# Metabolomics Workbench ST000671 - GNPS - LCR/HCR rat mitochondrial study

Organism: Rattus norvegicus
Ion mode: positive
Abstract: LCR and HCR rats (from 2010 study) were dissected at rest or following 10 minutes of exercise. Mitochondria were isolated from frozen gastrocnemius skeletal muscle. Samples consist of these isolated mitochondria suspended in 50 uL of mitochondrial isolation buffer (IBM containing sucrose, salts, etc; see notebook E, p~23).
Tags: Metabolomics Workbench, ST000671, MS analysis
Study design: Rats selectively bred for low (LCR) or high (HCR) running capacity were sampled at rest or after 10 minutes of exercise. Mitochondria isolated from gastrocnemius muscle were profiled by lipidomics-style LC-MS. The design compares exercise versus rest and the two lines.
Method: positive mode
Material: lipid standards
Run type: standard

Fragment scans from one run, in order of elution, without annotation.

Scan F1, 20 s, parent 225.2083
102.1258 (100), 88.1145 (20), 60.0805 (4)

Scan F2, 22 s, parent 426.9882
344.9849 (100), 426.9913 (54), 262.9867 (30), 104.9958 (5)

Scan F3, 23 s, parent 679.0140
679.0087 (100), 515.0078 (63), 269.0023 (34), 433.0138 (22), 186.9907 (15), 268.9942 (15), 374.9567 (3)

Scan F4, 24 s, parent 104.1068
104.1029 (100), 60.0809 (23), 58.0651 (10), 62.0450 (1), 87.0988 (1)

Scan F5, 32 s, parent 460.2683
460.2709 (100), 415.2123 (40), 119.0883 (14), 281.1298 (3), 135.0846 (2), 74.1018 (1)

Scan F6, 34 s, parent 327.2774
98.9842 (100), 174.9903 (55), 250.9960 (49), 327.2791 (22), 152.0598 (9), 80.9751 (6), 233.0362 (5), 168.0550 (4), 251.0474 (3), 146.9209 (3)

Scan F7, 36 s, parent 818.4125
415.2133 (100), 432.2390 (70), 818.4113 (45), 404.2044 (21), 387.1881 (16), 387.1745 (15), 119.0868 (8), 267.1186 (4), 295.1182 (3), 281.1327 (3)

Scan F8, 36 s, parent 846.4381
415.2121 (100), 432.2417 (59), 846.4371 (58), 119.0853 (13), 397.2089 (5), 295.1085 (4), 281.1313 (4), 135.0841 (3)

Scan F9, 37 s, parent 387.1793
387.1850 (100), 105.0708 (64), 281.1010 (15), 180.9701 (9), 93.0723 (7), 267.1177 (4), 121.0597 (3)

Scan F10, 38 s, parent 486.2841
486.2855 (100), 100.1133 (11), 387.1783 (11), 121.0628 (1)

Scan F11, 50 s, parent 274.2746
167.9930 (100), 212.2390 (24), 135.0142 (14), 107.0544 (12), 274.2705 (11), 77.0377 (3)

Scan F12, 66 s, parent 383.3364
59.0640 (100), 218.9166 (87), 301.1369 (82), 323.0008 (71), 190.9903 (65), 325.2827 (64), 130.9311 (54), 172.9758 (52), 339.0115 (44), 256.9589 (38)

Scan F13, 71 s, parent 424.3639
239.1424 (100), 239.1527 (22), 407.3305 (14)

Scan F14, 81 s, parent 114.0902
114.0922 (100), 97.0673 (24), 77.0414 (10), 79.0567 (7), 71.9455 (7), 55.0545 (4), 69.0719 (3)

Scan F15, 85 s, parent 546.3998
546.3975 (100), 529.3674 (19), 529.3904 (9), 247.2014 (2)

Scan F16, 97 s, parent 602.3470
602.3519 (100), 100.1107 (6), 503.2233 (3), 119.0857 (2)

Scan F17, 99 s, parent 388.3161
388.3200 (100), 371.3161 (29), 59.0628 (22), 371.2250 (14), 147.0629 (8), 88.1124 (2), 286.9153 (2), 98.9859 (1)

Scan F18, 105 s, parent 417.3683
88.1142 (100), 417.3705 (81), 296.9404 (56), 335.1221 (43), 130.8850 (31), 89.1160 (29), 296.9192 (25), 258.9670 (23), 271.9904 (18), 252.9444 (17)

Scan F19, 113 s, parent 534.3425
534.3398 (100), 517.2446 (29), 475.2617 (14), 119.0853 (13), 474.2717 (12), 104.1021 (6), 475.2785 (5), 263.1245 (3), 249.1122 (3), 517.2714 (2)

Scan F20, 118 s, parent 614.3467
532.3445 (100), 451.2233 (48), 473.2533 (16), 473.2762 (4), 451.2029 (4)

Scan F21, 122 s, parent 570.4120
512.3631 (100), 570.4168 (36), 511.3595 (16), 540.3198 (16), 184.0751 (5), 104.1094 (3)

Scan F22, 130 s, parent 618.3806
618.3806 (100), 88.1127 (12)

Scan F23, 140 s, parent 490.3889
100.1116 (100), 55.0550 (9)

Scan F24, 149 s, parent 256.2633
256.2647 (100), 239.1352 (18), 195.9549 (16), 163.0741 (13), 239.1515 (11), 105.0327 (9), 163.0874 (9), 154.9782 (9), 127.0861 (5), 79.0509 (4)

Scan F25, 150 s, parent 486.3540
486.3559 (100), 88.1138 (14), 217.9643 (13), 366.0058 (13), 451.3418 (5)

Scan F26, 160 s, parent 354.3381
354.3369 (100), 212.2039 (48), 294.0694 (34), 252.1670 (21), 254.9662 (11), 83.0863 (6), 57.0726 (5)

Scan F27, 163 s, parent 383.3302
383.3339 (100), 322.9907 (73), 338.9953 (45), 130.9309 (33), 296.1916 (19), 172.9774 (14), 170.9666 (11), 323.2272 (10), 256.9640 (4), 216.9720 (4)

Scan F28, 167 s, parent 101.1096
101.1102 (100), 59.0630 (31), 84.0907 (27), 56.0606 (12), 55.0574 (12), 83.0875 (2)

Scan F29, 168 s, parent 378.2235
378.2238 (100), 257.9644 (13), 279.1009 (13), 256.9648 (12), 363.1864 (10), 279.0899 (4), 256.9793 (2), 216.9383 (2), 182.0969 (2)

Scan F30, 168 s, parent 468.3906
468.3899 (100), 283.1776 (30), 451.3582 (23), 296.2043 (6), 451.3822 (4), 177.1241 (2)

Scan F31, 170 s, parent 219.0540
159.0322 (100), 98.9755 (60), 158.9945 (43), 54.9916 (4)

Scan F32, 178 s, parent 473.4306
473.4320 (100), 88.1117 (32), 88.0817 (2), 70.0681 (1)

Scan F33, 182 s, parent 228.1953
228.1992 (100), 211.1656 (42), 193.1566 (33)

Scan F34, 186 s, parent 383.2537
383.2532 (100), 322.9900 (73), 309.2153 (71), 339.0015 (39), 198.9568 (30), 180.9802 (23), 309.1974 (15), 256.9715 (7)

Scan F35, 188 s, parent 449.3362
367.2817 (100), 449.3318 (38), 389.2616 (16), 59.0619 (15), 104.9914 (6), 315.2252 (2)

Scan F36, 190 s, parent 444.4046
310.2150 (100), 444.4026 (85), 309.2026 (47), 100.1122 (30), 100.1191 (19), 384.2585 (10), 59.0619 (6), 384.2447 (5)

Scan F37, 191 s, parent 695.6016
351.3086 (100), 695.5947 (52), 580.5330 (16), 579.5433 (2), 309.2054 (2)

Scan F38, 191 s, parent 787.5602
787.5591 (100), 443.2661 (77), 727.5372 (27), 309.2078 (21), 653.5080 (16), 383.2491 (9), 727.5742 (4), 695.5190 (3), 443.2121 (2)

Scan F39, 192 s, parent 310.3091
310.3058 (100), 228.2382 (29), 268.1646 (12)

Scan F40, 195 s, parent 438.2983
421.2737 (100), 438.2990 (36), 169.0262 (30), 113.0009 (9)

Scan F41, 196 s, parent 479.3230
88.1100 (100), 88.1172 (85), 59.0611 (60), 89.1162 (9)

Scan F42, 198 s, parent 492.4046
492.4054 (100), 102.1284 (48), 475.2928 (30), 363.1752 (11), 419.2400 (10), 251.0383 (3), 86.0951 (2)

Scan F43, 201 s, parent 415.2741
415.2723 (100), 292.8954 (18), 354.9213 (16), 326.9659 (15), 294.9229 (15), 276.8971 (14), 88.1136 (13), 282.8983 (11), 355.0170 (8), 294.9519 (7)

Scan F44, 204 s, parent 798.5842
391.2848 (100), 149.0227 (13), 408.3170 (10), 167.0342 (7), 261.1468 (7), 798.5724 (6), 279.1624 (5)

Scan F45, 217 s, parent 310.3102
310.3117 (100), 293.1761 (3)

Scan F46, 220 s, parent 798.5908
391.2843 (100), 798.5888 (30), 149.0229 (14), 279.1583 (6), 408.3104 (6), 167.0337 (4), 261.1544 (4), 71.0889 (2), 113.1358 (2)

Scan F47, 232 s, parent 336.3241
319.2975 (100), 301.2796 (34), 319.2625 (23), 125.1067 (19), 319.3094 (15), 83.0887 (12)

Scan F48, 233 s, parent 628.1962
371.1000 (100), 628.2010 (86), 355.0733 (62), 445.1206 (27), 267.0027 (22), 223.0626 (21), 341.0193 (20), 281.0520 (18), 611.1542 (9), 593.1816 (8)

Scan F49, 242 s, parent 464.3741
464.3683 (100), 343.0207 (26), 74.0997 (15), 447.1288 (10), 88.1132 (4)

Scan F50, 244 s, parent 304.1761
304.1772 (100), 113.0568 (19), 175.0170 (12), 111.1121 (5)

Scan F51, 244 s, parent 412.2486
412.2517 (100), 100.1141 (72), 88.1138 (5)

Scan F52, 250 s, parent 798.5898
391.2849 (100), 149.0237 (15), 798.5864 (14), 167.0286 (7), 279.1600 (6), 285.1663 (2), 408.2933 (2)

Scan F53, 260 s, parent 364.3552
364.3566 (100), 100.1167 (10), 197.1397 (7), 243.9816 (5)

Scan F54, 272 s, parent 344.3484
327.0804 (100), 327.0063 (89), 174.9905 (37), 251.0006 (34), 98.9850 (30), 215.0227 (6), 251.0487 (2)

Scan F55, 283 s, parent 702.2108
702.2172 (100), 355.0708 (43), 371.1005 (36), 445.1230 (29), 341.0152 (20), 429.0878 (19), 281.0494 (15), 667.1727 (11), 297.0859 (10), 667.1992 (8)

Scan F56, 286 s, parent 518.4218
100.1142 (100)

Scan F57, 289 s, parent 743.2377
743.2371 (100), 59.0637 (3)

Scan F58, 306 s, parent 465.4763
366.3738 (100), 465.4734 (70), 74.0981 (30), 100.1110 (22), 405.2193 (5)

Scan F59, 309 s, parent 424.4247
239.1481 (100), 407.3378 (50), 59.0638 (7)

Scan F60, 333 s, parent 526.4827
526.4818 (100), 100.1146 (11), 136.0431 (1)
